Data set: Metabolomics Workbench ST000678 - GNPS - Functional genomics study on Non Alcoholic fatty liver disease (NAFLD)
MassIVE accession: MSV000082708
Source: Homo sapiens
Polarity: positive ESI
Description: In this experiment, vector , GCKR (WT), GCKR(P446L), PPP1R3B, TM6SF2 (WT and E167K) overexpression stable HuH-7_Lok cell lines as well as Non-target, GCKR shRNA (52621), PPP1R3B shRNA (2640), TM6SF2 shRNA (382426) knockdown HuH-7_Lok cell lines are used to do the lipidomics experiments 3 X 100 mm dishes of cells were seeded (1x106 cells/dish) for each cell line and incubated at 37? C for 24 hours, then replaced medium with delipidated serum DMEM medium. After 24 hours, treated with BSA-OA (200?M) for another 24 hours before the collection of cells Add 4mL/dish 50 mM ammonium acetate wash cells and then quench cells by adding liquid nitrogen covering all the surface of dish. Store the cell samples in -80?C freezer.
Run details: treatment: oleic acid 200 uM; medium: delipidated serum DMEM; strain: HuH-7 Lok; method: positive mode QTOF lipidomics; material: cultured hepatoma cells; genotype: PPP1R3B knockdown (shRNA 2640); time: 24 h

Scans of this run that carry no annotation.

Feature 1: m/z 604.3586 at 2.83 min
| M/Z | int |
| --- | --- |
| 73.0763 | 1 |
| 74.0997 | 8 |
| 119.0892 | 4 |
| 150.0286 | 1 |
| 185.0806 | 1 |
| 279.1482 | 4 |
| 301.1241 | 1 |
| 325.2525 | 6 |
| 325.2733 | 19 |
| 326.2739 | 15 |
| 331.1511 | 1 |
| 386.1496 | 1 |
| 386.1833 | 5 |
| 397.2095 | 2 |
| 441.3152 | 4 |
| 441.3294 | 2 |
| 526.2896 | 2 |
| 531.2642 | 5 |
| 531.2889 | 1 |
| 542.2389 | 3 |
| 544.2703 | 1 |
| 544.3032 | 2 |
| 563.2479 | 2 |
| 587.4024 | 6 |
| 604.3621 | 100 |

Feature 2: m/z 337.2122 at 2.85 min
| M/Z | int |
| --- | --- |
| 59.0630 | 100 |
| 279.0952 | 5 |
| 337.2151 | 67 |

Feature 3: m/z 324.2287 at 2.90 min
| M/Z | int |
| --- | --- |
| 97.1010 | 4 |
| 101.0598 | 4 |
| 149.0223 | 84 |
| 181.0574 | 4 |
| 181.0725 | 4 |
| 205.0849 | 44 |
| 223.1083 | 11 |
| 271.2430 | 7 |
| 279.0850 | 9 |
| 279.1555 | 100 |
| 282.1778 | 26 |
| 289.2524 | 9 |
| 307.2495 | 5 |

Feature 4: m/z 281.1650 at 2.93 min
| M/Z | int |
| --- | --- |
| 121.0291 | 3 |
| 122.0330 | 5 |
| 123.0364 | 4 |
| 149.0225 | 51 |
| 150.0258 | 81 |
| 151.0263 | 100 |
| 205.0888 | 9 |
| 206.0912 | 6 |
| 207.0905 | 21 |
| 281.1649 | 33 |

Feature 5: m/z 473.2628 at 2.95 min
| M/Z | int |
| --- | --- |
| 59.0631 | 9 |
| 88.0750 | 5 |
| 88.1128 | 100 |
| 473.2631 | 74 |

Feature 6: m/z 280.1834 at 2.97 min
| M/Z | int |
| --- | --- |
| 121.0285 | 4 |
| 122.0327 | 3 |
| 149.0232 | 98 |
| 150.0265 | 100 |
| 205.0860 | 6 |
| 206.0887 | 19 |

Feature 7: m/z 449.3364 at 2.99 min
| M/Z | int |
| --- | --- |
| 59.0630 | 46 |
| 88.1126 | 2 |
| 360.0742 | 4 |
| 386.3466 | 8 |
| 386.3589 | 4 |
| 414.3433 | 22 |
| 449.3350 | 100 |

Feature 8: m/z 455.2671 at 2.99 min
| M/Z | int |
| --- | --- |
| 69.0479 | 15 |
| 177.1356 | 3 |
| 240.2290 | 22 |
| 321.2117 | 100 |
| 321.2345 | 5 |
| 323.1866 | 4 |
| 335.2431 | 13 |
| 395.2262 | 6 |
| 395.2439 | 9 |
| 395.2591 | 12 |
| 397.3297 | 5 |
| 414.2772 | 9 |
| 437.4293 | 7 |
| 455.2700 | 97 |

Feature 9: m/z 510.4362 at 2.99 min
| M/Z | int |
| --- | --- |
| 89.0612 | 8 |
| 125.1060 | 12 |
| 133.0860 | 4 |
| 184.0703 | 7 |
| 184.0806 | 2 |
| 239.1495 | 2 |
| 283.1735 | 16 |
| 297.1862 | 4 |
| 475.2393 | 2 |
| 475.3163 | 6 |
| 493.4050 | 56 |
| 510.4347 | 100 |

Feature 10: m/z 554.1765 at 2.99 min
| M/Z | int |
| --- | --- |
| 207.0313 | 7 |
| 223.0625 | 22 |
| 266.9995 | 15 |
| 281.0511 | 18 |
| 297.0813 | 7 |
| 355.0684 | 61 |
| 371.1000 | 100 |
| 420.1830 | 4 |
| 519.1402 | 4 |
| 537.1485 | 10 |
| 537.4396 | 6 |
| 554.1753 | 33 |

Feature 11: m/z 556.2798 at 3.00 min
| M/Z | int |
| --- | --- |
| 159.0795 | 5 |
| 207.0280 | 10 |
| 208.0327 | 5 |
| 209.0232 | 5 |
| 223.0590 | 15 |
| 225.0609 | 11 |
| 267.0005 | 18 |
| 267.9945 | 4 |
| 268.9935 | 12 |
| 281.0527 | 14 |
| 282.0521 | 7 |
| 283.0472 | 10 |
| 299.0840 | 6 |
| 341.0316 | 4 |
| 343.0143 | 6 |
| 355.0689 | 23 |
| 356.0705 | 14 |
| 357.0680 | 58 |
| 371.0997 | 29 |
| 371.2279 | 10 |
| 372.0999 | 20 |
| 373.1000 | 100 |
| 447.1137 | 5 |
| 521.1330 | 8 |
| 539.1473 | 19 |
| 539.2526 | 35 |
| 539.4183 | 7 |
| 556.2781 | 36 |

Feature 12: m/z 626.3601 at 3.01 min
| M/Z | int |
| --- | --- |
| 88.1134 | 16 |
| 104.1075 | 2 |
| 184.0714 | 3 |
| 184.0877 | 1 |
| 241.0259 | 1 |
| 301.1307 | 2 |
| 302.1480 | 2 |
| 361.2509 | 1 |
| 448.2285 | 2 |
| 566.2658 | 7 |
| 566.2908 | 2 |
| 575.3636 | 1 |
| 591.4492 | 4 |
| 609.5167 | 5 |
| 609.5446 | 4 |
| 626.3610 | 100 |
